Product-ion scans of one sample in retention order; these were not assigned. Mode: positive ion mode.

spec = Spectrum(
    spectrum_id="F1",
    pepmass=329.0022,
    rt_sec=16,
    peaks={80.975: 7.59, 98.984: 100.00, 174.991: 39.28, 176.989: 20.08, 250.999: 23.52, 252.998: 41.43, 329.003: 80.32}
)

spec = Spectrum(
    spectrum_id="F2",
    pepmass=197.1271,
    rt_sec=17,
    peaks={84.078: 10.31, 113.029: 83.66, 113.043: 13.66, 113.065: 8.54, 113.945: 27.44, 114.948: 18.94, 137.096: 9.40, 137.901: 32.08, 141.083: 47.69, 154.968: 38.00, 155.040: 16.00, 155.075: 100.00, 155.111: 10.00, 155.972: 39.11}
)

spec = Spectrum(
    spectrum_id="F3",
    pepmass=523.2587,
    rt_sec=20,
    peaks={155.070: 40.92, 173.081: 41.14, 208.101: 16.06, 217.104: 100.00, 316.149: 11.65, 347.164: 17.09, 389.179: 19.38, 433.197: 15.98, 433.222: 17.72, 450.726: 23.65, 477.233: 21.47, 505.745: 20.63, 506.316: 11.80, 517.320: 11.93}
)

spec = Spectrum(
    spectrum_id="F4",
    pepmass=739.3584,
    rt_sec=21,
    peaks={173.077: 4.75, 322.710: 5.67, 433.198: 9.85, 495.182: 6.02, 543.248: 5.26, 585.294: 4.36, 597.786: 4.41, 605.298: 8.32, 611.299: 10.59, 649.229: 13.78, 721.235: 8.48, 721.261: 7.78, 721.291: 10.89, 739.348: 100.00}
)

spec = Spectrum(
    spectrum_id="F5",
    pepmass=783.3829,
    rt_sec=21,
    peaks={112.899: 4.85, 173.080: 4.27, 207.985: 5.91, 217.101: 7.37, 292.884: 5.26, 294.868: 4.69, 332.889: 4.05, 407.861: 6.21, 433.213: 20.36, 649.301: 13.67, 655.311: 11.49, 693.264: 6.29, 765.289: 8.50, 783.372: 100.00}
)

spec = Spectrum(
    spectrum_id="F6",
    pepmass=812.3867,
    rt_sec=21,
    peaks={114.893: 33.68, 264.751: 33.38, 292.882: 40.48, 294.874: 47.21, 336.690: 35.06, 518.667: 46.72, 534.643: 44.16, 616.614: 59.73, 632.786: 33.82, 714.430: 71.83, 714.581: 95.62, 714.785: 37.83, 777.363: 56.38, 812.383: 100.00}
)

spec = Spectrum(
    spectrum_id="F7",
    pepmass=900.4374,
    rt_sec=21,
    peaks={270.829: 19.22, 292.877: 49.17, 546.789: 23.72, 548.762: 16.56, 622.713: 27.40, 704.737: 16.32, 720.681: 22.29, 802.597: 21.77, 802.686: 63.47, 802.761: 20.90, 802.872: 15.68, 865.385: 27.66, 865.421: 22.60, 900.428: 100.00}
)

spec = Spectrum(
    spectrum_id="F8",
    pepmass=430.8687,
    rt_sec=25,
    peaks={136.939: 86.87, 234.916: 100.00, 332.892: 85.45, 333.085: 6.30, 430.871: 17.99}
)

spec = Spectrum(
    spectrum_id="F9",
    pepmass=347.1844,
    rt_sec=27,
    peaks={98.985: 3.96, 136.935: 3.73, 138.974: 4.69, 160.911: 7.07, 166.945: 3.09, 241.109: 3.71, 248.998: 5.02, 253.998: 2.54, 255.107: 7.63, 283.105: 6.70, 286.986: 4.05, 294.234: 6.82, 330.005: 2.17, 347.183: 100.00}
)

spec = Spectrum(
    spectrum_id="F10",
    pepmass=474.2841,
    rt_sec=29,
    peaks={88.112: 57.47, 474.282: 100.00}
)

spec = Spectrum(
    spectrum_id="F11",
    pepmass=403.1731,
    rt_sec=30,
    peaks={119.051: 78.61, 129.056: 12.12, 137.067: 10.41, 236.926: 8.22, 265.113: 36.21, 267.116: 5.81, 267.130: 5.81, 274.202: 11.78, 283.110: 32.42, 283.121: 63.33, 321.041: 12.74, 385.177: 6.98, 387.182: 14.00, 403.172: 100.00}
)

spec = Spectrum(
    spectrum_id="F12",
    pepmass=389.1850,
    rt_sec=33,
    peaks={79.057: 2.59, 91.058: 2.57, 93.070: 2.60, 105.069: 61.43, 106.074: 23.84, 107.078: 8.99, 119.050: 3.67, 121.068: 8.89, 122.065: 4.71, 129.056: 4.84, 268.133: 3.31, 268.142: 2.94, 371.166: 2.59, 389.183: 100.00}
)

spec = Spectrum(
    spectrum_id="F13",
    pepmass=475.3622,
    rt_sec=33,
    peaks={88.113: 5.45, 100.112: 5.13, 302.183: 3.09, 376.258: 73.24, 475.363: 100.00}
)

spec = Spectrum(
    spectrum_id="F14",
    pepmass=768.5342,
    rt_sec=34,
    peaks={376.258: 100.00, 393.284: 55.81, 751.506: 10.55, 768.531: 21.06}
)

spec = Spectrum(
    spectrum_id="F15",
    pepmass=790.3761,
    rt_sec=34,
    peaks={267.119: 6.15, 387.179: 85.50, 404.202: 53.08, 414.213: 99.37, 415.217: 100.00, 790.374: 20.61}
)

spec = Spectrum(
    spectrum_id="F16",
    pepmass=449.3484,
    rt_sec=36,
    peaks={74.097: 10.96, 133.060: 0.54, 134.067: 1.62, 212.154: 1.36, 235.179: 1.07, 376.252: 8.01, 376.269: 8.59, 389.187: 1.84, 432.202: 11.63, 449.347: 100.00}
)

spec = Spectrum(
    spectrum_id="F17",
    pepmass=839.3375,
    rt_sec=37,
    peaks={425.134: 21.90, 453.164: 100.00, 463.364: 16.20, 464.366: 23.60, 839.336: 16.04}
)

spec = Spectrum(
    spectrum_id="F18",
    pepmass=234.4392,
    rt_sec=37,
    peaks={69.071: 11.41, 86.097: 100.00, 111.119: 5.43, 113.946: 5.50, 131.964: 24.65, 135.113: 7.98, 155.068: 16.03, 173.079: 36.77, 174.005: 6.79, 217.109: 72.07, 218.150: 7.60}
)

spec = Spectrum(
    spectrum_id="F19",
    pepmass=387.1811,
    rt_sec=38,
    peaks={105.071: 45.34, 121.065: 7.08, 175.015: 20.68, 231.077: 3.50, 267.120: 4.11, 275.067: 5.04, 331.129: 56.01, 387.186: 100.00}
)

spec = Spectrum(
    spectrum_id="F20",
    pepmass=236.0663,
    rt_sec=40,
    peaks={58.067: 8.33, 86.098: 100.00, 87.101: 63.09}
)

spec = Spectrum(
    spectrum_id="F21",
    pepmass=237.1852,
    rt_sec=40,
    peaks={58.068: 2.88, 59.071: 1.71, 86.097: 30.32, 87.101: 28.49, 88.103: 8.43, 237.186: 100.00}
)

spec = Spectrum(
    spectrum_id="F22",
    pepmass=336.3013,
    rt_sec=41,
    peaks={86.098: 13.33, 102.129: 18.38, 235.180: 100.00}
)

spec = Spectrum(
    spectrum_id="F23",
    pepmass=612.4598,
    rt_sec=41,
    peaks={86.098: 4.31, 235.179: 84.33, 236.182: 100.00, 237.185: 31.59}
)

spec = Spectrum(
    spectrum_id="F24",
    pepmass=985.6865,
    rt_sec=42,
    peaks={235.181: 76.37, 610.429: 100.00, 985.672: 23.12}
)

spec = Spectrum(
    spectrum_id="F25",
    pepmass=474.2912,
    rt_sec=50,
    peaks={59.063: 1.86, 88.113: 22.85, 119.085: 3.53, 129.064: 2.35, 211.130: 2.13, 229.137: 1.61, 353.957: 1.71, 387.197: 2.98, 388.201: 1.79, 415.212: 3.09, 439.265: 3.92, 457.227: 9.50, 457.280: 15.23, 474.297: 100.00}
)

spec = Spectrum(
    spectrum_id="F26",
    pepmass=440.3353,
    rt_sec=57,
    peaks={57.073: 8.39, 71.087: 8.78, 83.096: 2.75, 85.030: 2.54, 99.011: 4.33, 113.130: 5.40, 117.015: 2.66, 134.972: 3.50, 180.980: 47.66, 198.989: 32.06, 259.937: 2.91, 311.117: 22.63, 423.241: 37.38, 440.336: 100.00}
)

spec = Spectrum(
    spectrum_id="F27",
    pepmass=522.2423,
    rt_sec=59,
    peaks={105.071: 23.50, 119.049: 9.47, 129.051: 7.84, 265.101: 7.61, 265.120: 5.44, 337.029: 15.93, 337.284: 9.81, 385.167: 7.86, 393.084: 58.69, 449.149: 100.00, 505.223: 91.06, 505.261: 4.50, 522.246: 51.61}
)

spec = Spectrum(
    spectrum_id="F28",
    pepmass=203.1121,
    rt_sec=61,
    peaks={83.000: 100.00, 91.058: 12.63, 101.007: 53.22, 101.020: 22.18, 101.949: 16.71, 102.093: 13.38, 102.957: 6.71, 111.006: 13.95, 125.009: 14.79, 142.981: 23.74, 143.016: 10.55, 143.054: 81.79, 161.095: 37.79, 161.964: 12.63}
)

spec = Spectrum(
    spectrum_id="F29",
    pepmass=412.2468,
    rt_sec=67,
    peaks={55.060: 6.07, 83.088: 20.73, 88.120: 10.14, 100.113: 90.23, 395.262: 3.90, 412.243: 100.00}
)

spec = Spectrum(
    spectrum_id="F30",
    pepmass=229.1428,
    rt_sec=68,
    peaks={54.940: 89.06, 83.090: 15.64, 85.038: 26.37, 95.966: 44.82, 127.084: 38.69, 127.954: 74.42, 127.967: 16.17, 129.064: 32.51, 168.976: 66.91, 170.096: 44.77, 176.150: 45.56, 187.143: 82.19, 197.043: 48.18, 212.173: 100.00}
)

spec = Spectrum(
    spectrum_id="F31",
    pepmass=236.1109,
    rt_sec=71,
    peaks={58.069: 9.37, 86.096: 49.36, 86.110: 19.56, 87.102: 8.20, 134.992: 16.33, 157.077: 13.21, 159.064: 100.00, 180.113: 37.73, 236.109: 51.28}
)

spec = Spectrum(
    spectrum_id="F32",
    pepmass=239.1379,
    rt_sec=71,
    peaks={77.044: 4.79, 84.081: 14.70, 84.091: 4.29, 105.033: 13.46, 105.040: 4.79, 127.051: 15.43, 152.070: 7.68, 154.092: 17.41, 163.078: 37.52, 169.098: 12.16, 170.078: 6.10, 180.978: 8.39, 197.088: 36.57, 239.137: 100.00}
)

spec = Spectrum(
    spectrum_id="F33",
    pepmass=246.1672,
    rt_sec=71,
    peaks={55.060: 6.34, 83.087: 20.02, 111.046: 20.57, 129.052: 24.76, 141.101: 5.80, 144.924: 11.75, 211.133: 28.37, 229.142: 100.00, 246.165: 22.97}
)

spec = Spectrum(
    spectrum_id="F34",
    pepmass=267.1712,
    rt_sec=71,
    peaks={80.971: 18.52, 98.985: 99.41, 155.045: 35.01, 211.102: 23.49, 211.117: 20.56, 225.090: 11.58, 267.168: 100.00}
)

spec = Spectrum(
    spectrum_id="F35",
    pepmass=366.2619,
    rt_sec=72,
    peaks={88.113: 100.00, 181.060: 5.52, 279.095: 16.78, 348.297: 4.60, 366.262: 19.67}
)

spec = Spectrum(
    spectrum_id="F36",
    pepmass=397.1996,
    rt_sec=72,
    peaks={119.083: 7.68, 133.064: 8.12, 133.087: 8.12, 135.082: 35.82, 207.100: 21.18, 207.120: 7.60, 216.944: 11.67, 232.907: 8.06, 239.154: 8.17, 256.964: 25.20, 256.980: 16.93, 292.971: 9.04, 380.309: 35.57, 397.202: 100.00}
)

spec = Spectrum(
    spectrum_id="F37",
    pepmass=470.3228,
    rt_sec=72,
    peaks={411.250: 100.00, 470.327: 65.04}
)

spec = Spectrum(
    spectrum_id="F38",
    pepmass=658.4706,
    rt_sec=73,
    peaks={227.198: 35.13, 598.184: 2.41, 641.442: 16.77, 658.466: 100.00}
)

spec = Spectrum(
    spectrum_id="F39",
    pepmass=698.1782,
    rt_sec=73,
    peaks={498.142: 4.18, 498.167: 4.71, 521.134: 15.75, 594.144: 4.45, 594.172: 18.60, 638.152: 100.00, 656.164: 4.20, 698.179: 54.83}
)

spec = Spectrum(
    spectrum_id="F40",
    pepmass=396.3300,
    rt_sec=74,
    peaks={89.061: 13.49, 133.083: 14.11, 185.190: 7.28, 229.214: 15.59, 239.162: 5.09, 361.306: 7.04, 379.304: 100.00, 379.337: 4.81}
)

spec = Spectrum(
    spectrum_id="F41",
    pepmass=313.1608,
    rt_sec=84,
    peaks={65.043: 4.93, 91.056: 75.59, 149.023: 100.00, 205.078: 6.26, 205.091: 12.87, 205.101: 5.00, 239.062: 14.18}
)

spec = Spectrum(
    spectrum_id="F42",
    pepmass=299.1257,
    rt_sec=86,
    peaks={81.070: 7.33, 96.951: 24.05, 130.938: 100.00, 153.018: 7.56, 186.999: 93.65, 187.016: 16.10, 243.067: 28.56, 299.128: 5.28}
)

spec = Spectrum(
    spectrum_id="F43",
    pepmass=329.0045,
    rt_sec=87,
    peaks={80.975: 7.14, 98.985: 100.00, 174.991: 35.67, 176.985: 6.33, 176.996: 17.94, 251.020: 10.05, 252.991: 17.48, 253.004: 16.04, 329.003: 65.58}
)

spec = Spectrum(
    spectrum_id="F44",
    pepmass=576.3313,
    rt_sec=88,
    peaks={88.114: 40.53, 184.073: 13.15, 456.112: 9.70, 456.131: 7.76, 456.175: 5.82, 479.390: 16.92, 479.495: 3.98, 496.416: 57.37, 516.085: 6.20, 516.119: 4.13, 516.248: 12.39, 516.274: 19.27, 559.393: 28.66, 576.336: 100.00}
)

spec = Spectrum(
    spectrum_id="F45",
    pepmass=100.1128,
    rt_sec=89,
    peaks={55.057: 95.85, 58.068: 4.16, 83.087: 100.00, 100.113: 94.19}
)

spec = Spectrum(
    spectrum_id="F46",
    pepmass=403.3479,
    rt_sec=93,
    peaks={87.034: 3.52, 129.020: 4.13, 139.001: 6.19, 185.080: 10.07, 217.026: 4.36, 259.150: 8.01, 282.978: 4.07, 283.006: 3.40, 329.161: 10.74, 343.110: 3.99, 343.217: 13.46, 361.221: 5.11, 385.264: 4.23, 403.349: 100.00}
)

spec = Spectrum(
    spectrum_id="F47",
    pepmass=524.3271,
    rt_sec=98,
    peaks={98.975: 2.67, 182.995: 7.97, 184.073: 8.28, 321.209: 26.88, 363.220: 1.99, 405.225: 2.18, 421.263: 2.72, 465.251: 38.28, 524.324: 100.00}
)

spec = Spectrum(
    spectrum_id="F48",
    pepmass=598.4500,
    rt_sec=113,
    peaks={184.068: 3.05, 255.231: 72.17, 435.248: 20.46, 510.359: 13.62, 511.359: 42.90, 538.346: 5.10, 581.400: 3.12, 581.429: 17.47, 598.446: 100.00}
)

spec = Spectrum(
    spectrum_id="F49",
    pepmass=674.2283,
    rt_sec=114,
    peaks={557.157: 7.36, 614.177: 70.26, 614.325: 7.47, 616.175: 100.00, 674.229: 23.35}
)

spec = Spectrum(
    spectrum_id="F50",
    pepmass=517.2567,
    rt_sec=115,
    peaks={104.104: 3.87, 119.086: 42.18, 133.065: 3.83, 328.299: 6.44, 397.155: 5.67, 414.271: 2.89, 457.267: 4.56, 458.290: 51.50, 517.257: 100.00}
)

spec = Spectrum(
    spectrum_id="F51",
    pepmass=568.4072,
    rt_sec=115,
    peaks={184.072: 11.88, 492.344: 7.03, 510.353: 100.00, 568.405: 12.04}
)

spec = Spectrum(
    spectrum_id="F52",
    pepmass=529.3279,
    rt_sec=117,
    peaks={104.108: 9.90, 136.937: 1.16, 162.944: 2.02, 240.104: 1.15, 309.201: 2.17, 327.297: 2.90, 376.027: 1.20, 433.204: 2.70, 445.208: 5.12, 489.220: 2.73, 492.269: 4.11, 492.340: 15.12, 499.796: 4.65, 529.328: 100.00}
)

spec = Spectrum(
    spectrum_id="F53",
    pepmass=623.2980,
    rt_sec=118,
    peaks={104.109: 7.95, 430.156: 1.58, 430.172: 3.16, 448.192: 7.80, 460.177: 2.18, 492.345: 5.23, 504.198: 5.99, 507.243: 21.98, 507.266: 4.25, 563.241: 1.81, 563.277: 19.34, 563.321: 1.81, 593.234: 1.86, 623.296: 100.00}
)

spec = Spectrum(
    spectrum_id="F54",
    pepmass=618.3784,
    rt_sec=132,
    peaks={88.112: 20.37, 454.192: 3.81, 454.225: 6.99, 498.167: 3.42, 500.148: 1.43, 557.163: 3.52, 558.107: 1.21, 558.158: 2.81, 558.442: 11.16, 559.159: 25.36, 603.184: 3.76, 616.196: 1.69, 618.376: 100.00}
)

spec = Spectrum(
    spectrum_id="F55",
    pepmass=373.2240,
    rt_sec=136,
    peaks={263.233: 12.32, 264.242: 30.86, 271.936: 31.30, 290.104: 8.62, 290.161: 4.31, 295.196: 100.00, 315.173: 13.48, 356.112: 14.33, 356.286: 23.88}
)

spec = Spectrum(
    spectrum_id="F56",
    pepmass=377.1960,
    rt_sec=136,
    peaks={98.981: 3.24, 256.965: 61.43, 274.970: 7.20, 295.191: 4.10, 317.181: 3.81, 377.199: 100.00}
)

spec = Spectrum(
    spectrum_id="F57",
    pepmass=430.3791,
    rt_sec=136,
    peaks={85.028: 3.08, 86.031: 4.28, 306.142: 4.55, 308.143: 3.42, 310.168: 65.14, 370.187: 5.00, 370.224: 13.04, 371.312: 4.07, 430.381: 100.00}
)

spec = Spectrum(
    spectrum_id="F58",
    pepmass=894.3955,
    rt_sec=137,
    peaks={521.144: 4.84, 594.169: 10.01, 638.155: 78.76, 656.171: 4.19, 894.394: 100.00}
)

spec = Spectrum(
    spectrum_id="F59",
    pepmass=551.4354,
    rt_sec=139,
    peaks={295.194: 100.00, 431.135: 4.10, 491.126: 12.02, 491.154: 4.37, 551.436: 55.62}
)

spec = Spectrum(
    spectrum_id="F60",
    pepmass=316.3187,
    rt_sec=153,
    peaks={69.071: 1.87, 88.077: 2.11, 102.128: 1.52, 161.131: 0.95, 256.264: 10.82, 256.950: 4.82, 256.971: 3.61, 257.247: 3.61, 281.246: 5.67, 298.299: 5.19, 316.321: 100.00}
)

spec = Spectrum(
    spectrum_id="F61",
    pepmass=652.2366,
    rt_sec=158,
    peaks={637.194: 25.00, 637.306: 100.00}
)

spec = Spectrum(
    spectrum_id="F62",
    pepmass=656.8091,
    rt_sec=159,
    peaks={525.178: 10.24, 527.180: 7.02, 581.237: 37.65, 582.247: 6.37, 583.248: 29.52, 584.245: 11.25, 637.301: 100.00, 638.304: 11.25, 639.310: 73.05, 640.308: 30.86, 654.321: 11.98, 656.808: 27.05}
)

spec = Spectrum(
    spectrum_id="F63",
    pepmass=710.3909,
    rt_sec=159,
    peaks={74.098: 9.36, 525.174: 3.56, 581.238: 14.69, 637.300: 29.39, 650.134: 21.17, 708.130: 2.42, 710.388: 100.00}
)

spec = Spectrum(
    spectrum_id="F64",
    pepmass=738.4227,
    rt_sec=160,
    peaks={100.113: 2.05, 101.116: 0.86, 102.092: 1.24, 102.128: 13.82, 525.176: 1.26, 581.237: 5.49, 637.302: 14.59, 659.285: 1.16, 738.414: 100.00}
)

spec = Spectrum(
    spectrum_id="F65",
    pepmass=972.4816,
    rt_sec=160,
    peaks={581.239: 16.65, 637.300: 100.00, 638.307: 10.29, 654.327: 26.66, 972.470: 18.02}
)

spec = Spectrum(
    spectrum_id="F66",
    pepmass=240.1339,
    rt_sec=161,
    peaks={85.041: 39.16, 127.086: 61.87, 149.030: 5.11, 157.129: 4.38, 177.050: 3.90, 198.088: 10.03, 198.127: 10.82, 240.135: 100.00}
)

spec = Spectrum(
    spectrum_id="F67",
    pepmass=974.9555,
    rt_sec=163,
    peaks={581.240: 13.07, 637.300: 100.00, 638.303: 14.34, 639.312: 4.84, 654.330: 17.07, 659.286: 71.34, 660.286: 7.64, 974.958: 55.03}
)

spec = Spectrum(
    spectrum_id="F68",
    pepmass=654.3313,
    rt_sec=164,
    peaks={525.176: 12.18, 581.238: 40.53, 637.300: 100.00, 654.327: 18.10}
)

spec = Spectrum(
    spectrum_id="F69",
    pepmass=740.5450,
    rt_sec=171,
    peaks={133.087: 1.57, 309.281: 30.27, 576.782: 4.91, 678.941: 2.37, 705.510: 2.41, 723.452: 3.05, 723.495: 3.05, 723.527: 11.15, 740.551: 100.00}
)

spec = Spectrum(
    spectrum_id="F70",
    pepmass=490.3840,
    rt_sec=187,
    peaks={83.087: 5.42, 88.120: 3.45, 100.112: 52.00, 149.024: 2.99, 178.014: 3.27, 391.281: 3.81, 407.208: 4.94, 430.017: 2.90, 430.266: 2.90, 454.346: 2.98, 473.147: 10.66, 473.343: 11.43, 473.387: 4.57, 490.385: 100.00}
)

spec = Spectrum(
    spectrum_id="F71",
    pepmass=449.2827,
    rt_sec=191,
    peaks={59.062: 10.63, 104.992: 6.86, 315.226: 12.51, 367.282: 100.00, 372.100: 4.03, 389.261: 45.80, 449.282: 58.98}
)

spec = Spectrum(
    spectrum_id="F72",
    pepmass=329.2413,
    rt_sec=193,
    peaks={80.977: 1.45, 98.983: 25.07, 174.990: 10.46, 175.011: 1.78, 176.988: 3.75, 251.002: 3.41, 252.997: 8.09, 253.014: 2.14, 270.132: 2.21, 312.147: 1.42, 312.299: 1.42, 329.241: 100.00}
)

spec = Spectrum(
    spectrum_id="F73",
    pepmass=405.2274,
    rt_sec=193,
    peaks={179.071: 1.88, 323.216: 6.32, 327.286: 11.44, 345.225: 3.92, 405.227: 100.00}
)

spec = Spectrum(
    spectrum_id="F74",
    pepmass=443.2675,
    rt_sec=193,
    peaks={309.211: 37.18, 323.223: 100.00, 383.243: 15.10, 383.269: 5.71, 443.268: 27.44}
)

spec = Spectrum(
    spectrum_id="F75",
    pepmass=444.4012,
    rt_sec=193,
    peaks={100.113: 10.49, 309.210: 8.56, 310.213: 28.83, 323.226: 25.78, 324.228: 100.00, 342.233: 5.48, 384.249: 35.72, 384.294: 5.11, 427.295: 6.81}
)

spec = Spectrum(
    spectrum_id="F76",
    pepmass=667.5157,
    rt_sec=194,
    peaks={309.208: 19.71, 323.226: 19.15, 383.246: 3.81, 607.495: 15.08, 667.517: 100.00}
)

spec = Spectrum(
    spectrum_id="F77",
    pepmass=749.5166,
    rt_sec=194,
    peaks={391.211: 9.27, 405.229: 12.26, 437.245: 4.77, 465.249: 20.13, 615.448: 6.77, 615.479: 6.94, 629.476: 47.00, 689.494: 100.00, 732.407: 5.85, 749.519: 61.82}
)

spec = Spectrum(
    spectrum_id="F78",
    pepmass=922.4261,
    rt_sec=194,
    peaks={521.130: 4.81, 594.165: 13.24, 638.157: 100.00, 922.420: 92.43}
)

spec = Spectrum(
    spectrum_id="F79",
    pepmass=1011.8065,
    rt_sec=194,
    peaks={309.212: 4.34, 667.515: 87.06, 727.546: 12.37, 1011.806: 100.00}
)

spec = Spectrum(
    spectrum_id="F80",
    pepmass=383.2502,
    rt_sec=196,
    peaks={323.224: 100.00, 383.252: 19.23}
)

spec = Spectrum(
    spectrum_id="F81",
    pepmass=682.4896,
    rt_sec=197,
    peaks={100.111: 4.27, 101.115: 1.23, 323.216: 0.96, 324.190: 16.48, 327.292: 10.07, 338.200: 14.03, 368.295: 1.76, 430.252: 11.07, 608.453: 4.51, 622.168: 8.56, 664.479: 12.19, 664.539: 0.79, 665.444: 7.08, 682.491: 100.00}
)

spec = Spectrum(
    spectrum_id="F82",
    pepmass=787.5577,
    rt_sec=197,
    peaks={309.202: 12.29, 309.210: 17.82, 383.244: 16.41, 397.287: 11.14, 443.265: 100.00, 607.481: 24.10, 667.509: 13.54, 727.282: 15.07, 727.408: 11.30, 727.463: 29.20, 727.493: 36.75, 727.526: 32.02, 769.537: 11.63, 787.562: 17.64}
)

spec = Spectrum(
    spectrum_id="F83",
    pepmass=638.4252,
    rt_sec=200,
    peaks={59.063: 19.02, 556.210: 2.01, 576.251: 1.54, 578.182: 7.35, 578.215: 1.03, 582.288: 7.72, 638.426: 100.00}
)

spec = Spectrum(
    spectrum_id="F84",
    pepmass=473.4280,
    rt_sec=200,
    peaks={88.113: 100.00, 253.209: 14.59, 413.259: 79.15, 473.432: 86.43}
)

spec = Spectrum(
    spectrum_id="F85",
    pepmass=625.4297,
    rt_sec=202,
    peaks={521.196: 100.00, 521.220: 57.14, 521.239: 33.33, 527.378: 38.32, 565.504: 59.50}
)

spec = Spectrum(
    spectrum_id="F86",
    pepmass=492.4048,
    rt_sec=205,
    peaks={100.112: 4.23, 102.128: 100.00, 251.045: 11.42, 307.109: 16.28, 363.171: 44.29, 419.232: 26.83, 475.294: 55.32, 492.400: 64.65}
)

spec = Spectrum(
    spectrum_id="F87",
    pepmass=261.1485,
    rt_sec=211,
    peaks={98.975: 100.00, 99.979: 44.60, 101.009: 13.84, 140.003: 23.46, 140.984: 18.97, 141.005: 31.71, 141.039: 27.47, 158.991: 20.84, 159.039: 25.00, 159.996: 17.42, 160.032: 20.90, 200.967: 14.05, 201.073: 37.50, 220.056: 17.16}
)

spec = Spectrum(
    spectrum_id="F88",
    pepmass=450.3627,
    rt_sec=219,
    peaks={59.062: 100.00, 60.066: 11.07, 60.082: 21.41, 149.023: 9.72, 167.031: 8.47, 289.148: 6.37, 349.173: 7.00, 367.158: 5.38, 367.193: 19.74, 391.288: 16.67, 391.329: 5.56, 408.260: 7.56, 433.319: 5.85, 433.389: 9.74}
)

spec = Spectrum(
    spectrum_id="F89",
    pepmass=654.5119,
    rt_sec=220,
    peaks={311.292: 66.31, 542.167: 2.82, 637.293: 9.77, 637.482: 17.31, 654.510: 100.00}
)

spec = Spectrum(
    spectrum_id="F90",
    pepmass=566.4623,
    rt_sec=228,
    peaks={311.293: 100.00, 549.433: 22.14, 566.459: 67.68}
)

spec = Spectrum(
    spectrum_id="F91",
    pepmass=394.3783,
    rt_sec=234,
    peaks={59.062: 28.64, 149.023: 52.10, 149.040: 8.60, 150.028: 82.38, 151.029: 100.00, 152.033: 32.54, 167.040: 10.41, 168.040: 9.40, 169.035: 14.93, 281.158: 8.10, 282.162: 9.81, 311.177: 9.95, 377.264: 15.64, 377.330: 11.73}
)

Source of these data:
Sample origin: Homo sapiens
Study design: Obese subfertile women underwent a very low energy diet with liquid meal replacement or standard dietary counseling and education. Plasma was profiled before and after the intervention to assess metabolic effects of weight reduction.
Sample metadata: material: plasma
Project: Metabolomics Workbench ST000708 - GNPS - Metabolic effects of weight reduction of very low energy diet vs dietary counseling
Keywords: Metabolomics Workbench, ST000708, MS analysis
